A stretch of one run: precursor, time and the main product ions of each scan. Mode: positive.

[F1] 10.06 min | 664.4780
216.135   5.9 | 278.135   8.7 | 306.131   3.4 | 316.192   4.4 | 334.199   10.4 | 350.218   3.4 | 352.233   3.3 | 362.203   3.3 | 380.205   11.1 | 396.239   5.3
436.267   3.7 | 437.277   3.9 | 440.227   18.3 | 441.229   4.3 | 446.325   3.6 | 492.329   14.5 | 496.286   5.1 | 508.359   4.2 | 510.338   3.7 | 548.391   4.0
550.379   5.9 | 552.352   51.4 | 553.360   10.6 | 554.354   8.8 | 562.401   6.0 | 605.456   3.8 | 662.498   8.3 | 664.476   100.0

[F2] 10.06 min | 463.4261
256.263   100.0 | 257.267   13.2 | 258.271   3.2 | 299.058   3.6 | 338.340   84.2 | 339.346   24.5

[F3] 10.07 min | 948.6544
193.110   6.0 | 217.110   6.7 | 261.180   6.1 | 369.132   7.9 | 429.189   35.1 | 447.202   6.4 | 485.254   43.3 | 486.247   7.5 | 486.275   6.6 | 487.255   5.9
541.315   100.0 | 542.319   13.7 | 543.305   13.5 | 543.369   6.1 | 577.233   7.6 | 595.260   21.1 | 596.255   7.6 | 597.379   26.3 | 651.321   17.8 | 652.351   6.9
653.435   29.5 | 660.420   7.3 | 676.343   6.1 | 707.373   7.6 | 731.436   7.9 | 746.441   9.5 | 844.586   7.7 | 887.599   7.0

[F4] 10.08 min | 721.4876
207.136   6.7 | 221.078   9.1 | 249.077   16.7 | 262.219   8.2 | 267.087   37.9 | 268.089   11.1 | 283.078   7.5 | 285.099   34.8 | 290.144   8.0 | 293.175   8.3
306.127   10.0 | 308.151   14.0 | 311.113   9.1 | 323.141   6.9 | 332.142   15.3 | 341.156   13.0 | 350.159   7.0 | 452.290   10.4 | 495.443   7.2 | 498.271   7.5
603.391   10.8 | 605.544   7.3 | 607.341   15.0 | 609.359   11.2 | 661.463   46.6 | 663.495   13.2 | 719.473   100.0 | 721.484   98.7

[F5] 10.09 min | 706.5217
206.037   4.5 | 265.179   4.2 | 288.010   4.2 | 299.061   5.0 | 306.131   12.3 | 324.145   12.5 | 334.127   7.0 | 352.142   5.3 | 370.146   8.1 | 392.289   4.3
400.253   5.7 | 437.273   5.1 | 438.280   13.0 | 482.270   22.2 | 483.274   6.8 | 500.254   4.1 | 503.412   3.8 | 548.389   8.4 | 550.404   5.4 | 589.519   4.0
590.518   6.2 | 594.399   55.6 | 595.401   28.4 | 596.407   12.3 | 703.686   5.2 | 704.515   6.2 | 704.698   4.2 | 706.524   100.0

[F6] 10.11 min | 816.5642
191.103   3.8 | 192.104   3.8 | 267.086   3.7 | 281.097   13.5 | 283.117   22.0 | 284.117   4.4 | 289.182   5.2 | 293.175   5.0 | 319.176   4.0 | 323.110   8.7
324.142   3.8 | 338.163   4.3 | 339.246   4.0 | 352.222   4.3 | 362.161   15.1 | 363.158   6.4 | 387.148   3.5 | 499.233   3.6 | 552.345   4.7 | 590.367   3.3
621.400   3.6 | 731.557   3.7 | 754.602   3.7 | 756.548   10.2 | 757.533   4.8 | 814.532   12.8 | 815.031   8.8 | 816.555   100.0

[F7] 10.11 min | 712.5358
173.131   12.1 | 233.147   14.9 | 265.073   37.3 | 266.067   12.0 | 267.084   43.1 | 285.102   11.3 | 294.129   16.5 | 295.130   14.8 | 319.220   10.1 | 350.194   35.2
353.184   11.1 | 368.221   10.9 | 396.266   22.0 | 424.272   90.9 | 425.271   20.9 | 437.282   10.9 | 442.270   16.9 | 480.347   18.1 | 498.339   21.8 | 526.409   12.2
527.406   10.1 | 545.358   13.2 | 554.433   9.7 | 595.467   13.7 | 596.429   12.1 | 604.364   12.0 | 709.549   12.4 | 710.379   100.0

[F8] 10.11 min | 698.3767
205.123   7.0 | 221.084   5.8 | 223.094   6.8 | 237.076   7.6 | 246.183   6.0 | 249.077   19.6 | 251.091   8.7 | 257.231   5.8 | 264.123   5.4 | 323.864   6.6
337.128   6.8 | 352.144   5.6 | 357.133   5.7 | 378.271   5.6 | 403.209   5.6 | 406.356   6.4 | 421.179   6.3 | 457.333   5.8 | 459.323   15.0 | 470.362   5.6
535.277   6.0 | 569.324   5.7 | 577.530   5.5 | 589.378   7.6 | 600.480   9.5 | 643.465   6.8 | 695.450   5.6 | 698.374   100.0

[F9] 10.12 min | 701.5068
198.218   3.6 | 203.080   5.3 | 220.209   3.6 | 225.042   6.4 | 233.085   3.9 | 249.076   3.6 | 251.095   8.1 | 256.216   4.6 | 267.089   9.3 | 277.138   3.6
279.234   5.4 | 282.283   4.3 | 302.143   4.3 | 306.128   3.6 | 313.089   3.9 | 340.277   4.2 | 408.780   3.9 | 431.251   5.0 | 444.390   3.8 | 505.316   5.7
515.324   4.2 | 589.381   11.0 | 592.376   3.9 | 594.416   5.0 | 698.384   21.1 | 698.441   10.2 | 699.380   23.2 | 701.508   100.0

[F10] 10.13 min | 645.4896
177.089   100.0 | 178.091   15.7 | 185.106   8.5 | 190.123   19.9 | 193.122   43.5 | 265.181   60.4 | 266.184   25.0 | 276.164   8.0 | 281.207   9.3 | 286.149   30.5
304.150   11.3 | 309.204   77.2 | 310.212   9.8 | 322.167   15.3 | 332.148   16.2 | 337.235   83.8 | 338.238   15.2 | 355.250   9.4 | 360.213   23.7 | 378.226   45.4
379.230   22.3 | 381.265   9.1 | 397.284   8.4 | 406.226   25.9 | 469.351   53.7 | 470.349   11.1 | 643.499   9.1 | 643.525   9.5

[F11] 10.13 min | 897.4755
217.104   17.0 | 307.155   4.8 | 364.182   4.4 | 370.166   7.9 | 406.194   23.1 | 407.188   6.6 | 415.169   7.3 | 462.243   8.9 | 471.241   7.2 | 494.315   4.9
563.229   100.0 | 563.293   5.7 | 564.232   42.8 | 565.234   8.4 | 619.289   81.1 | 620.298   18.6 | 621.285   10.9 | 675.354   52.5 | 676.348   15.8 | 711.276   11.4
731.403   11.6 | 732.414   8.4 | 767.326   4.8 | 823.416   4.5 | 824.385   4.6 | 824.590   5.5 | 834.616   6.3 | 895.534   4.4

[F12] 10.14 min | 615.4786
177.089   100.0 | 177.164   6.8 | 178.093   3.4 | 179.069   3.4 | 193.120   81.7 | 194.117   6.0 | 197.082   6.2 | 222.043   3.8 | 223.060   4.0 | 245.055   3.6
260.083   3.6 | 265.178   4.2 | 309.204   23.8 | 310.212   4.0 | 325.227   4.5 | 326.232   3.3 | 327.214   3.9 | 337.235   56.0 | 338.240   10.6 | 338.284   3.6
349.279   3.4 | 355.067   4.4 | 355.246   3.8 | 448.224   3.7 | 469.346   25.9 | 470.354   7.6 | 497.379   11.6 | 613.671   4.6

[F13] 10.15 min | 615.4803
177.089   100.0 | 178.093   6.1 | 193.120   90.4 | 195.064   4.9 | 197.079   4.3 | 209.151   8.2 | 237.153   5.3 | 241.068   5.0 | 248.126   3.1 | 265.174   6.5
266.183   4.5 | 309.202   36.8 | 310.207   4.6 | 337.235   40.1 | 338.242   15.9 | 353.265   3.4 | 411.364   4.8 | 469.348   31.6 | 470.358   6.4 | 471.362   3.4
487.362   4.0 | 497.380   4.2 | 498.379   4.3

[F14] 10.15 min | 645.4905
177.087   100.0 | 178.095   13.1 | 193.119   26.2 | 194.121   17.1 | 227.103   8.3 | 237.144   8.5 | 244.126   8.2 | 245.115   13.6 | 250.248   8.2 | 265.177   40.8
266.188   13.7 | 277.169   11.2 | 281.215   10.8 | 286.144   40.6 | 304.153   18.8 | 309.204   56.4 | 322.163   11.6 | 332.224   9.2 | 337.238   44.0 | 338.238   14.2
360.224   13.0 | 378.226   42.9 | 397.300   13.0 | 406.218   12.3 | 425.321   9.4 | 434.293   10.9 | 463.301   9.2 | 469.351   13.1

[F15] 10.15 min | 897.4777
364.173   14.3 | 378.185   15.5 | 382.189   9.3 | 406.185   27.5 | 408.192   8.9 | 415.176   30.3 | 416.243   10.7 | 424.205   9.5 | 437.183   9.1 | 443.219   11.0
463.238   13.5 | 471.229   10.6 | 492.262   9.6 | 559.421   8.5 | 562.010   8.6 | 563.227   100.0 | 564.227   40.2 | 619.293   86.9 | 620.295   14.2 | 675.358   33.7
676.374   21.0 | 711.276   10.6 | 731.433   11.3 | 815.030   9.4 | 824.534   12.1 | 883.567   9.4 | 894.344   8.8 | 895.560   9.7

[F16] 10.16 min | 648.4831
177.091   33.9 | 188.105   17.2 | 190.127   15.7 | 193.120   24.7 | 226.123   15.6 | 245.116   43.2 | 258.149   16.6 | 265.174   12.7 | 266.178   7.9 | 286.144   92.0
287.150   26.9 | 304.153   55.2 | 309.206   9.2 | 322.166   28.5 | 332.153   14.9 | 332.222   23.9 | 337.240   13.2 | 350.159   9.7 | 360.215   22.2 | 378.227   100.0
379.231   34.2 | 406.221   75.3 | 407.216   8.5 | 416.278   9.8 | 434.295   12.5 | 435.288   8.2 | 462.290   17.8 | 648.479   23.2

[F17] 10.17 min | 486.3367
189.140   4.0 | 220.113   3.6 | 227.137   2.6 | 244.790   3.3 | 282.180   2.6 | 282.280   5.3 | 294.791   2.6 | 312.199   3.5 | 336.319   2.5 | 351.207   4.0
364.356   7.4 | 374.237   3.7 | 375.218   6.3 | 379.801   3.3 | 386.235   3.5 | 408.311   2.7 | 408.803   3.8 | 408.929   4.7 | 409.279   3.7 | 412.262   2.9
429.265   6.5 | 429.375   2.6 | 430.270   6.8 | 431.280   6.8 | 444.289   2.7 | 469.175   2.7 | 472.346   2.8 | 486.336   100.0

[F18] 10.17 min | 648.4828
177.088   15.5 | 190.122   25.8 | 217.120   9.6 | 226.121   15.2 | 240.145   6.3 | 245.116   21.1 | 258.150   6.8 | 265.178   10.2 | 276.157   12.0 | 286.144   100.0
287.142   9.5 | 304.153   31.7 | 305.159   11.0 | 309.210   8.6 | 322.163   31.5 | 323.172   8.9 | 332.225   15.3 | 350.161   13.6 | 360.216   16.6 | 378.228   70.5
379.231   20.3 | 406.222   46.1 | 407.229   8.1 | 434.286   11.2 | 463.291   5.9 | 469.348   6.7 | 490.349   17.5 | 648.490   7.4

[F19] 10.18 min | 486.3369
203.120   8.3 | 208.879   8.0 | 210.184   5.7 | 253.165   10.1 | 282.280   11.6 | 284.298   6.9 | 289.793   6.8 | 298.054   4.8 | 357.064   5.4 | 364.354   31.0
365.350   13.9 | 376.209   6.9 | 408.281   5.1 | 417.268   9.4 | 418.277   5.5 | 423.804   6.0 | 426.792   3.8 | 430.276   8.5 | 431.294   5.0 | 439.407   4.8
440.391   8.6 | 453.347   4.7 | 457.031   5.9 | 458.333   12.7 | 466.348   5.8 | 471.316   6.0 | 483.349   5.4 | 486.333   100.0

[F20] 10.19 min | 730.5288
195.101   11.9 | 221.081   6.1 | 237.082   9.1 | 239.051   3.0 | 239.091   20.6 | 240.100   3.8 | 255.089   9.1 | 257.106   7.0 | 262.123   3.4 | 279.083   5.5
281.103   10.6 | 297.090   5.4 | 305.167   4.5 | 351.223   5.6 | 498.329   3.2 | 547.420   3.1 | 563.455   3.0 | 616.372   4.4 | 618.396   15.3 | 619.397   9.6
621.360   3.1 | 630.584   3.1 | 727.375   8.6 | 727.573   3.7 | 727.673   3.1 | 728.384   9.6 | 728.514   15.2 | 730.520   100.0

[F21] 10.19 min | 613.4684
177.086   44.5 | 179.109   9.7 | 187.154   12.6 | 193.122   40.2 | 195.066   28.7 | 197.079   20.9 | 203.146   10.2 | 213.070   9.9 | 221.046   100.0 | 222.048   15.9
223.063   36.3 | 241.069   23.0 | 242.073   13.7 | 267.125   12.4 | 277.097   10.6 | 279.130   11.3 | 298.145   13.2 | 309.202   21.8 | 337.251   16.5 | 356.329   14.3
372.256   10.4 | 424.363   10.7 | 448.343   10.1 | 469.355   9.7 | 470.352   11.7 | 478.471   14.7 | 497.374   9.6 | 611.343   10.8

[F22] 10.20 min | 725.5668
179.037   10.9 | 208.099   9.6 | 211.175   9.1 | 231.176   9.4 | 233.084   10.2 | 244.135   36.5 | 246.150   44.0 | 251.086   9.0 | 274.143   22.3 | 275.123   8.3
290.137   67.2 | 292.147   9.8 | 295.210   8.5 | 308.153   17.6 | 309.157   8.8 | 316.119   18.3 | 318.136   25.5 | 336.145   100.0 | 336.191   11.7 | 340.215   8.2
392.206   11.4 | 453.352   8.3 | 470.352   10.4 | 512.355   7.7 | 551.327   12.1 | 666.521   9.5 | 722.498   10.8 | 723.522   9.8

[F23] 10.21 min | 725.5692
211.058   20.9 | 228.089   27.3 | 237.077   31.2 | 242.102   21.5 | 244.130   24.3 | 245.145   14.8 | 246.149   84.3 | 274.145   11.4 | 290.139   100.0 | 291.143   34.3
292.153   23.1 | 308.152   20.3 | 312.207   13.2 | 318.138   35.4 | 322.202   20.6 | 335.145   13.4 | 336.143   88.4 | 337.147   17.0 | 340.213   58.7 | 390.190   16.9
396.273   17.8 | 424.265   16.0 | 442.282   18.3 | 452.334   50.7 | 470.348   19.2 | 512.352   35.2 | 554.405   33.9 | 666.530   26.3

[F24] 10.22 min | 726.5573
182.080   16.2 | 211.061   16.6 | 228.088   18.5 | 239.090   27.0 | 244.131   30.8 | 246.153   38.6 | 255.083   12.5 | 262.141   14.8 | 274.142   16.0 | 290.138   52.5
292.155   14.1 | 294.209   15.8 | 318.133   40.1 | 330.156   11.6 | 336.145   100.0 | 337.141   27.7 | 340.212   35.9 | 358.226   13.8 | 442.278   14.4 | 443.287   13.6
452.337   34.1 | 470.345   34.9 | 484.367   11.7 | 512.357   21.3 | 554.400   37.2 | 555.406   29.0 | 666.525   19.4 | 667.540   14.8

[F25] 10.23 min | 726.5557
193.088   21.4 | 211.062   24.1 | 228.088   65.3 | 237.076   21.6 | 239.093   25.8 | 244.134   28.5 | 246.150   27.6 | 247.154   13.9 | 255.088   26.6 | 274.145   19.0
290.139   57.5 | 316.114   18.1 | 318.134   34.3 | 319.138   13.7 | 322.197   25.6 | 334.133   13.8 | 336.144   100.0 | 337.145   19.0 | 340.212   76.1 | 358.220   24.2
424.345   20.7 | 442.278   40.0 | 452.338   43.1 | 453.343   15.7 | 470.353   16.0 | 554.406   29.6 | 555.414   17.0 | 666.527   40.4

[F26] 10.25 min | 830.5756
189.164   2.5 | 204.074   2.8 | 267.167   2.2 | 318.175   2.7 | 332.148   2.8 | 334.173   8.8 | 335.167   6.6 | 337.124   3.1 | 407.240   2.9 | 461.288   2.3
486.283   2.2 | 535.282   2.2 | 630.475   2.2 | 631.488   2.3 | 650.568   8.8 | 651.570   2.2 | 656.406   3.6 | 658.460   2.9 | 668.610   2.4 | 716.431   2.8
718.459   3.1 | 719.449   3.9 | 749.019   2.2 | 770.553   9.7 | 774.534   3.7 | 828.556   14.4 | 828.696   2.9 | 830.574   100.0

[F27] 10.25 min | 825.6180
219.171   3.7 | 224.097   3.7 | 286.189   5.8 | 288.159   9.3 | 291.122   4.5 | 293.104   3.7 | 306.176   10.6 | 316.153   9.7 | 317.168   3.8 | 332.156   8.2
333.153   9.4 | 334.165   100.0 | 335.167   29.2 | 337.086   4.5 | 339.104   4.2 | 350.162   4.0 | 352.177   23.3 | 353.180   6.8 | 367.173   4.6 | 398.308   3.7
510.296   3.5 | 594.296   4.0 | 650.754   4.2 | 768.533   4.1 | 821.551   10.9 | 823.537   5.0 | 823.579   8.5 | 823.632   5.4

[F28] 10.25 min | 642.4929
177.084   12.0 | 193.051   77.3 | 194.055   10.9 | 195.112   9.7 | 199.966   13.9 | 211.061   100.0 | 212.059   10.9 | 215.153   10.5 | 220.132   10.2 | 225.119   15.8
227.136   14.3 | 229.071   15.0 | 241.072   20.0 | 259.160   10.2 | 259.209   9.8 | 279.210   12.9 | 286.156   15.7 | 298.229   9.8 | 314.197   10.1 | 317.249   11.3
350.229   11.2 | 396.291   12.3 | 442.995   12.2 | 470.358   14.1 | 523.461   13.0 | 526.403   9.9 | 608.470   10.2 | 640.595   11.1

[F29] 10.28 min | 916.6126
255.219   3.8 | 265.252   3.9 | 312.123   3.8 | 315.182   3.0 | 323.145   6.3 | 342.172   4.7 | 360.173   4.3 | 361.179   4.3 | 378.194   10.4 | 379.207   3.2
380.191   5.3 | 384.173   3.9 | 397.442   3.3 | 401.201   4.6 | 404.225   2.9 | 429.226   2.9 | 492.339   3.9 | 719.486   3.3 | 744.451   3.9 | 748.499   2.9
831.047   3.1 | 856.581   9.5 | 857.590   6.5 | 860.602   4.2 | 913.668   3.3 | 914.359   3.8 | 914.606   7.9 | 916.610   100.0

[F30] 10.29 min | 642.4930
184.060   10.3 | 193.050   45.3 | 202.073   50.0 | 203.081   7.6 | 211.062   71.2 | 213.076   78.8 | 229.071   100.0 | 230.073   12.6 | 253.072   22.5 | 262.224   6.8
268.190   18.0 | 286.197   9.7 | 296.187   39.2 | 301.059   7.0 | 314.199   33.8 | 315.191   11.3 | 323.209   11.2 | 341.202   12.9 | 364.126   7.2 | 376.252   6.6
398.325   20.2 | 399.328   11.2 | 426.324   24.5 | 428.320   11.2 | 444.329   11.0 | 528.507   7.6 | 556.457   13.1 | 625.520   6.7

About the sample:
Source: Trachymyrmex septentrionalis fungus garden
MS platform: maXis
Study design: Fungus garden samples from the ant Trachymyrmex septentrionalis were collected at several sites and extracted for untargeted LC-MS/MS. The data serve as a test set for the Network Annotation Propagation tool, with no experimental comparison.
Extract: dichloromethane/methanol
Method: C18 reversed phase, ESI, maXis Q-TOF
Material: fungus garden
Dataset: NSF T septentrionalis Fungus Gardens Extracts 01
